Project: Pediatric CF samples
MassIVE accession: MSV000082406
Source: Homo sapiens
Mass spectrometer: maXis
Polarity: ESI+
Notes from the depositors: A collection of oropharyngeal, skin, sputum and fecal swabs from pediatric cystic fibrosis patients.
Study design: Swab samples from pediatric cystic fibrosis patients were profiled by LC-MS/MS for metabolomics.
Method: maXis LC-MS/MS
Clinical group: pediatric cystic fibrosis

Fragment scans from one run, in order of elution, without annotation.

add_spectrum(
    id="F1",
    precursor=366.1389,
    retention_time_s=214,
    mz_values=[93.0364, 105.0708, 122.0565, 122.1047, 137.0530, 146.1055, 158.1174, 179.0826, 183.0945, 191.9776, 197.0763, 199.1095, 217.0426, 218.0423, 235.0551, 236.0547, 243.0886, 244.1291, 257.0724, 258.0766, 275.0809, 275.1378, 321.1312, 345.1612, 346.1208, 349.1579, 364.1297, 366.1383],
    intensity_values=[80, 89, 93, 87, 84, 99, 81, 101, 140, 98, 98, 84, 999, 115, 246, 94, 105, 76, 298, 99, 181, 81, 86, 121, 433, 120, 843, 100]
)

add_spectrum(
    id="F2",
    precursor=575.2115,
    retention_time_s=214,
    mz_values=[143.0900, 149.0607, 155.1088, 181.0493, 227.1872, 233.0785, 241.1218, 247.0852, 250.1179, 261.1123, 265.1106, 265.1423, 283.1536, 289.0917, 291.1206, 301.0955, 301.1317, 305.1344, 307.1477, 319.0878, 332.1379, 337.1021, 338.0955, 365.1346, 366.1385, 367.1045, 485.1738, 575.2075],
    intensity_values=[46, 88, 45, 49, 49, 55, 44, 57, 80, 184, 70, 105, 53, 52, 65, 89, 57, 46, 116, 45, 44, 395, 44, 599, 140, 47, 61, 999]
)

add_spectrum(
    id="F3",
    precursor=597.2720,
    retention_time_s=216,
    mz_values=[165.1280, 175.1125, 187.0756, 193.1211, 199.1152, 207.0638, 207.1374, 209.1541, 211.1309, 217.1241, 235.1312, 236.1355, 249.1122, 250.1194, 253.1411, 254.1445, 267.1581, 268.1615, 283.1485, 301.1291, 309.1316, 337.1050, 338.1133, 351.1753, 353.1897, 374.8452, 407.0629, 505.1656],
    intensity_values=[210, 157, 175, 143, 249, 223, 228, 134, 240, 758, 999, 168, 402, 132, 727, 210, 380, 178, 293, 125, 123, 872, 201, 423, 558, 130, 151, 126]
)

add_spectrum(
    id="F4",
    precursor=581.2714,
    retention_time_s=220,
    mz_values=[267.1555, 268.1590, 337.1050],
    intensity_values=[999, 128, 111]
)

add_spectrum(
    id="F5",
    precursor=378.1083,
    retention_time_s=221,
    mz_values=[106.0376, 121.1016, 125.0593, 151.0416, 159.0330, 161.1307, 177.0078, 179.0845, 181.0478, 189.0416, 189.0841, 201.0602, 201.0815, 209.0514, 217.0405, 218.0405, 235.0470, 257.0727, 259.0812, 271.0875, 275.0822, 303.0818, 314.0918, 321.0862, 355.1316, 360.0942, 361.1002, 378.1086],
    intensity_values=[87, 125, 84, 102, 86, 74, 81, 82, 86, 79, 119, 86, 77, 78, 999, 129, 197, 558, 107, 81, 232, 123, 82, 146, 77, 532, 80, 940]
)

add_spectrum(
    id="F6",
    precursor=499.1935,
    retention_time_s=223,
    mz_values=[151.0777, 155.0730, 177.0612, 181.0482, 182.0527, 183.0059, 213.9975, 228.1103, 235.0924, 241.0446, 241.0698, 243.1126, 245.0656, 249.0984, 267.1363, 271.1026, 277.0946, 285.1036, 291.1194, 293.1237, 297.1105, 298.1329, 301.0894, 305.1884, 325.1132, 337.1002, 496.2543, 499.1927],
    intensity_values=[95, 60, 63, 999, 62, 62, 75, 88, 66, 60, 63, 66, 62, 87, 82, 91, 77, 71, 92, 62, 63, 89, 61, 68, 72, 85, 83, 267]
)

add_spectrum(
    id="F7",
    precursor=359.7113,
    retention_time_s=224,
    mz_values=[79.0530, 95.0512, 105.0339, 106.0432, 123.0496, 123.0780, 133.0833, 149.0358, 158.1213, 163.0763, 164.0840, 167.0719, 177.0180, 181.0471, 187.1117, 192.1415, 215.0121, 217.0458, 222.1382, 231.0503, 235.0508, 237.1468, 240.1115, 251.0737, 259.0842, 279.1073, 323.1135, 344.1014],
    intensity_values=[43, 47, 684, 54, 63, 66, 58, 47, 85, 999, 85, 55, 72, 149, 45, 74, 61, 60, 47, 50, 44, 44, 45, 69, 68, 43, 45, 516]
)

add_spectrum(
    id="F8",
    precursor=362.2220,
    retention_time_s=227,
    mz_values=[105.0341, 105.0619, 137.0579, 140.1052, 147.0455, 153.0891, 158.1192, 163.0747, 164.0782, 165.0802, 173.0914, 173.1302, 180.0759, 189.1118, 205.1177, 227.0576, 227.1272, 245.0675, 261.0466, 263.0749, 264.0811, 291.1960, 301.0816, 301.1009, 317.0933, 319.1062, 320.1064, 344.1016],
    intensity_values=[943, 63, 141, 65, 96, 71, 137, 999, 199, 64, 65, 76, 75, 94, 78, 69, 78, 92, 124, 270, 96, 83, 86, 102, 81, 219, 88, 208]
)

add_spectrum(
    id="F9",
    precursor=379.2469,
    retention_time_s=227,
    mz_values=[87.0468, 133.0870, 167.0661, 177.1085, 202.0862, 211.1762, 221.1112, 222.0402, 228.0569, 235.0539, 239.1064, 240.1088, 245.0715, 263.0851, 283.1733, 286.1298, 297.1007, 305.1335, 316.1076, 317.1101, 318.1138, 318.2065, 332.1263, 334.1202, 335.1220, 362.1106, 363.1732, 377.1596],
    intensity_values=[59, 72, 93, 87, 51, 49, 60, 46, 73, 63, 53, 89, 84, 71, 56, 73, 51, 46, 719, 164, 60, 55, 55, 999, 236, 48, 85, 56]
)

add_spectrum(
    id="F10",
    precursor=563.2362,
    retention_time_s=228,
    mz_values=[145.0637, 149.0653, 177.1111, 227.0580, 245.0683, 247.0951, 263.0790, 264.0822, 265.1355, 273.1076, 279.1538, 281.0989, 285.1258, 289.0952, 301.0942, 302.1027, 305.1363, 307.1494, 308.1475, 309.1711, 314.1238, 319.1040, 320.1054, 321.1157, 321.1589, 332.1416, 337.1040, 563.2369],
    intensity_values=[46, 39, 52, 69, 226, 79, 421, 50, 83, 42, 62, 41, 90, 44, 861, 92, 65, 230, 51, 52, 56, 999, 264, 69, 38, 127, 156, 63]
)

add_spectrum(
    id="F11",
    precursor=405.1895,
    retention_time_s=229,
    mz_values=[121.1107, 133.0845, 143.0614, 155.0679, 166.0691, 167.0676, 179.0000, 187.0258, 189.0377, 191.0698, 196.0846, 206.1174, 207.0530, 218.1017, 229.0402, 233.0695, 237.1299, 245.0697, 247.0793, 255.0954, 263.0769, 271.0833, 277.0946, 283.1050, 291.1098, 319.1070, 342.1364, 403.2114],
    intensity_values=[363, 467, 369, 309, 304, 569, 393, 373, 369, 284, 435, 280, 566, 341, 534, 601, 410, 351, 294, 371, 477, 408, 611, 317, 363, 856, 326, 999]
)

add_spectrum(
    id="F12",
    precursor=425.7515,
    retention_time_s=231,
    mz_values=[89.0615, 105.0331, 119.0879, 131.0689, 133.0855, 144.0794, 167.0676, 177.1122, 179.0643, 180.9916, 188.1015, 193.1567, 198.9964, 199.0740, 219.0469, 221.1404, 225.1442, 239.1490, 247.0874, 249.1509, 289.0876, 305.8267, 325.1149, 327.1627, 391.2099, 403.7140, 419.2229, 423.2460],
    intensity_values=[422, 134, 136, 173, 999, 207, 168, 842, 170, 313, 169, 146, 146, 139, 188, 275, 179, 194, 190, 142, 156, 143, 140, 196, 136, 142, 167, 185]
)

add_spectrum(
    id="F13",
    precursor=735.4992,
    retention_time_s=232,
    mz_values=[102.0892, 116.1089, 144.1025, 158.1167, 365.1368, 395.2070, 398.2840, 416.2955, 417.2971, 434.3094, 435.3144, 476.3205, 559.3968, 560.3970, 577.4032, 578.4067, 579.4048, 592.4061, 593.4045, 603.4181, 634.4109, 735.4963],
    intensity_values=[37, 83, 147, 121, 32, 53, 40, 81, 31, 322, 62, 122, 226, 58, 999, 330, 79, 224, 54, 34, 46, 660]
)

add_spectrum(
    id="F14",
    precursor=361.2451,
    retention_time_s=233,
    mz_values=[83.0507, 98.0946, 99.0417, 102.0577, 102.0733, 105.0338, 121.1069, 125.0951, 127.0735, 128.1058, 138.1223, 139.1292, 144.1016, 144.1325, 163.0744, 164.0781, 166.1573, 167.0686, 172.1353, 182.1683, 184.1694, 190.1470, 217.0446, 243.1653, 268.1864, 285.1057, 286.1978, 346.1183],
    intensity_values=[74, 46, 65, 52, 49, 782, 47, 77, 54, 67, 52, 48, 259, 52, 999, 78, 75, 54, 173, 46, 67, 53, 51, 53, 94, 67, 160, 234]
)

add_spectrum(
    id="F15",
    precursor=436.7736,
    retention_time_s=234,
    mz_values=[89.0587, 124.0851, 127.0784, 131.0720, 133.0853, 155.0998, 175.0953, 177.1125, 191.0692, 201.0288, 221.1350, 225.1439, 233.0779, 241.1242, 266.0702, 303.0477, 304.0463, 309.1736, 313.1124, 337.6565, 355.1260, 369.0535, 370.0808, 405.7395, 416.0669, 434.0703, 435.1926, 435.2364],
    intensity_values=[184, 64, 70, 93, 410, 78, 75, 339, 68, 71, 147, 113, 67, 79, 71, 999, 156, 71, 77, 65, 66, 64, 70, 84, 79, 63, 71, 196]
)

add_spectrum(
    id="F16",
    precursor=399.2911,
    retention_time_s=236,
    mz_values=[191.1249, 193.1224, 211.1475, 212.1501, 229.1514, 230.1550, 231.1494, 247.1666, 248.1682, 249.1664, 381.2769, 399.2916],
    intensity_values=[86, 79, 999, 104, 496, 77, 66, 396, 52, 56, 48, 56]
)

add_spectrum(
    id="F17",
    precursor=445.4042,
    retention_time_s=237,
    mz_values=[89.0827, 102.0911, 103.0663, 133.1211, 139.1139, 142.9760, 149.1382, 155.1424, 177.1586, 193.1360, 209.1355, 209.1743, 219.1753, 221.1990, 234.1373, 237.1650, 259.1601, 263.1963, 265.2112, 268.1685, 283.2473, 303.1285, 315.1775, 322.2505, 357.2973, 375.3503, 443.3318, 443.3807],
    intensity_values=[279, 144, 115, 999, 146, 140, 119, 148, 817, 153, 123, 133, 153, 421, 186, 136, 393, 119, 178, 342, 378, 350, 117, 114, 229, 155, 199, 126]
)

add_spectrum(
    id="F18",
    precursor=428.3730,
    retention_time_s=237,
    mz_values=[133.1208, 141.1617, 149.1002, 183.1483, 189.1358, 205.1838, 211.1498, 221.1430, 229.1388, 232.1302, 237.1593, 239.1932, 241.1779, 243.0955, 245.1423, 261.1094, 263.1477, 279.1247, 289.2491, 314.2163, 321.1995, 384.2340, 409.2403, 409.3144, 412.2225, 413.2339, 426.2426, 426.3831],
    intensity_values=[290, 184, 124, 123, 112, 148, 134, 117, 145, 742, 155, 109, 106, 207, 218, 999, 196, 362, 189, 144, 138, 158, 116, 186, 300, 237, 112, 135]
)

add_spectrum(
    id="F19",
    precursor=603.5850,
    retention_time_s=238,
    mz_values=[227.1781, 245.1973, 246.2033, 263.2177, 264.2222, 281.2384, 415.3800, 416.3853, 417.3854, 433.4005],
    intensity_values=[150, 287, 49, 779, 61, 102, 999, 202, 35, 81]
)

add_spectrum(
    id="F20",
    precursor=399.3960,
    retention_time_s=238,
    mz_values=[105.1250, 137.1181, 173.1574, 175.1712, 183.1967, 191.1422, 191.1790, 193.1705, 203.1877, 207.1559, 211.2034, 212.1989, 213.1887, 227.1695, 229.2116, 230.2147, 231.2105, 245.1989, 247.2321, 248.2339, 249.2335, 259.1926, 263.2176, 288.3016, 289.3138, 337.3497, 381.3755, 399.3951],
    intensity_values=[31, 56, 31, 37, 38, 31, 75, 240, 35, 32, 974, 132, 50, 52, 999, 244, 107, 105, 899, 209, 161, 32, 89, 45, 31, 34, 124, 194]
)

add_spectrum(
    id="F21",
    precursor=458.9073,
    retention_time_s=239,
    mz_values=[89.0824, 102.0949, 107.0773, 132.1114, 133.1190, 134.1243, 144.1156, 177.1587, 179.1532, 213.2216, 231.1634, 232.1786, 233.1304, 239.2151, 245.1321, 245.1727, 263.1530, 265.1535, 269.2055, 283.2552, 291.1629, 341.6788, 399.2772, 399.2919, 400.2858, 401.2862, 402.2999, 457.3557],
    intensity_values=[452, 139, 105, 102, 999, 89, 121, 821, 102, 90, 138, 112, 129, 198, 101, 142, 114, 97, 91, 173, 87, 91, 94, 94, 97, 116, 157, 121]
)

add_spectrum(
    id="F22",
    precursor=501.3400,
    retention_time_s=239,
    mz_values=[107.0776, 149.1348, 159.0406, 165.1301, 181.0830, 185.0928, 187.1623, 203.1039, 213.1305, 222.1309, 233.1300, 239.1320, 259.1558, 263.1499, 263.1938, 267.1234, 268.1599, 273.1855, 275.1917, 277.1631, 285.1381, 291.1897, 293.2162, 310.1823, 355.2089, 397.2377, 469.3678, 501.3393],
    intensity_values=[105, 17, 25, 15, 20, 16, 14, 15, 15, 17, 15, 15, 19, 20, 14, 19, 17, 21, 14, 16, 22, 14, 18, 27, 31, 15, 35, 999]
)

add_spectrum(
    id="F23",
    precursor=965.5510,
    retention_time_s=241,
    mz_values=[89.0588, 131.0706, 133.0871, 134.0899, 175.0949, 177.1109, 178.1158, 181.0456, 182.9916, 221.1309, 221.1541, 283.1606, 309.1902, 323.1950, 327.2010, 443.2818, 485.2912, 501.1982, 549.1558, 564.6293, 658.6642, 681.3506, 703.1807, 944.5850, 945.5804, 961.6041, 962.6065, 965.5477],
    intensity_values=[30, 23, 36, 28, 22, 46, 17, 10, 10, 19, 12, 9, 13, 10, 15, 10, 9, 24, 14, 11, 9, 10, 9, 15, 13, 61, 35, 999]
)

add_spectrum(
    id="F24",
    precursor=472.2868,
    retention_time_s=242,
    mz_values=[102.0674, 107.0494, 107.0886, 177.1121, 181.0504, 221.1428, 229.1241, 233.0801, 233.1239, 234.0889, 237.0605, 259.0838, 261.1087, 262.1093, 263.1246, 264.1292, 265.1357, 267.0877, 283.1696, 287.0613, 287.1325, 294.0748, 296.0807, 361.1054, 431.1218, 444.1131, 469.2782, 469.7500],
    intensity_values=[95, 92, 53, 58, 126, 78, 48, 813, 57, 123, 54, 60, 803, 165, 999, 92, 247, 72, 58, 53, 63, 58, 51, 48, 55, 49, 62, 51]
)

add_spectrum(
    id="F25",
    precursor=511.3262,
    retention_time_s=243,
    mz_values=[89.0604, 115.0730, 131.0715, 133.0856, 134.0894, 144.0768, 155.0976, 166.0900, 168.1085, 175.0945, 177.1111, 178.1155, 181.0484, 182.0504, 185.0852, 188.1024, 199.1254, 221.1395, 233.0784, 239.1477, 267.1181, 283.0222, 283.1749, 309.1885, 325.0901, 327.1223, 343.0967, 388.1043],
    intensity_values=[173, 54, 65, 999, 93, 124, 101, 143, 53, 95, 873, 120, 762, 171, 64, 72, 92, 244, 228, 96, 61, 83, 238, 64, 55, 65, 84, 58]
)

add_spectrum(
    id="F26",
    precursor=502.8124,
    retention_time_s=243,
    mz_values=[89.0608, 133.0848, 134.0904, 155.1006, 166.0883, 177.1109, 181.0496, 185.0811, 215.0209, 221.1369, 230.0715, 233.0773, 234.0775, 267.0532, 283.0254, 283.1740, 285.0647, 291.1184, 291.1546, 293.0964, 293.1386, 295.0487, 295.1512, 313.0583, 314.0590, 500.1920, 501.2051, 501.2540],
    intensity_values=[351, 999, 83, 97, 76, 571, 210, 119, 136, 192, 128, 321, 137, 170, 159, 117, 445, 108, 114, 265, 189, 844, 163, 769, 75, 426, 210, 89]
)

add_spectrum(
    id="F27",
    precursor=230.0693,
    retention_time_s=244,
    mz_values=[77.0384, 105.0336, 106.0359, 149.0591, 150.0628, 160.9899, 179.0003, 197.0110, 215.0228],
    intensity_values=[37, 999, 115, 665, 118, 92, 77, 111, 267]
)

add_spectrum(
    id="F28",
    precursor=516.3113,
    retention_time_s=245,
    mz_values=[89.0604, 102.0673, 111.0752, 124.0788, 131.0717, 133.0854, 134.0902, 146.0936, 155.1019, 166.0906, 175.0984, 177.1110, 178.1133, 210.1155, 221.1407, 227.1239, 233.0769, 239.1498, 283.1726, 303.1191, 304.1281, 305.1338, 306.1436, 307.1466, 309.1222, 309.1576, 513.2379, 513.7749],
    intensity_values=[300, 193, 47, 84, 56, 999, 81, 50, 72, 44, 93, 507, 63, 69, 95, 47, 89, 64, 146, 90, 50, 461, 126, 176, 63, 57, 46, 67]
)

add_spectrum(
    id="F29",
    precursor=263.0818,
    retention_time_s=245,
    mz_values=[105.0664, 130.0691, 147.0330, 148.0439, 149.0629, 161.0551, 162.0585, 170.0816, 171.0444, 172.0548, 173.0488, 176.0380, 177.0191, 177.0815, 179.0218, 188.0899, 189.0812, 190.0636, 194.0575, 201.0724, 204.0329, 205.0378, 217.0797, 218.0863, 222.0420, 245.0703, 246.0722, 263.0836],
    intensity_values=[42, 50, 82, 67, 58, 44, 45, 37, 59, 70, 36, 71, 41, 179, 49, 45, 45, 36, 40, 54, 999, 98, 143, 35, 204, 374, 93, 239]
)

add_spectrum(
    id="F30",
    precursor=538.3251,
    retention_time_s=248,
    mz_values=[80.0560, 89.0596, 102.0697, 117.0892, 124.0882, 133.0852, 134.0865, 166.0976, 175.0991, 177.1124, 178.1167, 221.1352, 222.1379, 265.1661, 279.1422, 280.1403, 283.1688, 297.1466, 301.1146, 325.1998, 326.1980, 327.2029, 335.1501, 337.1045, 366.1431, 385.2018, 415.1393, 535.7867],
    intensity_values=[65, 350, 143, 74, 107, 999, 74, 61, 113, 357, 104, 103, 72, 88, 132, 87, 148, 169, 60, 77, 67, 57, 61, 439, 67, 58, 66, 94]
)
